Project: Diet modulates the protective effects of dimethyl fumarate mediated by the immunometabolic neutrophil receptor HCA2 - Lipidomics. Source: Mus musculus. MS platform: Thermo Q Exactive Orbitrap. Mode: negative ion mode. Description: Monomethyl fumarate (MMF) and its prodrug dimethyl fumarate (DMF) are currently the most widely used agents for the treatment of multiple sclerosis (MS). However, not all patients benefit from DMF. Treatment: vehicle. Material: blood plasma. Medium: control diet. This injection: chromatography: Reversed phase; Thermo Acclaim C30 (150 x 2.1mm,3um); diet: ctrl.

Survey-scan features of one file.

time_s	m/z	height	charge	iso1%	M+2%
1113	870.760	4.2e4	-	-	-
1118	679.572	6.0e4	-	-	-
1120	964.780	1.0e5	1	61	-
1122	991.797	9.1e4	-	-	-
1122	945.681	3.4e4	-	-	-
1124	846.761	4.3e4	-	-	-
1126	537.527	3.4e4	1	45	-
1126	885.688	3.1e4	-	-	-
1128	873.686	7.6e4	1	64	-
1128	814.675	6.2e4	1	51	-
1128	1032.808	5.2e4	1	63	48
1131	680.660	1.7e5	1	45	-
1131	710.671	5.6e4	1	53	-
1131	986.717	3.4e4	1	64	-
1134	505.501	8.4e4	-	-	-
1134	1036.730	5.0e4	1	69	-
1134	966.791	3.4e4	1	84	-
1134	754.696	3.3e4	1	38	-
1137	738.702	6.6e4	-	-	-
1137	1008.804	4.3e4	1	62	-
1137	884.821	3.1e4	-	-	-
1139	722.671	1.6e5	1	53	-
1139	676.665	7.8e4	1	50	-
1139	712.642	4.3e4	-	-	-
1142	731.602	6.0e4	1	51	-
1142	1108.794	4.7e4	1	74	-
1144	1040.809	2.2e5	1	66	-
1146	887.702	1.5e5	1	62	22
1146	1000.814	5.2e4	-	-	-
1146	956.871	4.3e4	-	-	-
1146	861.856	4.1e4	1	48	-
1146	816.834	3.7e4	-	-	-
1146	898.830	3.6e4	-	-	-
1146	1066.821	2.8e4	-	-	-
1149	676.398	1.3e5	1	35	30
1149	686.427	1.3e5	1	46	-
1149	648.367	9.2e4	1	37	35
1149	658.396	8.9e4	1	47	-
1149	714.458	7.8e4	1	38	-
1149	1012.729	5.5e4	1	77	-
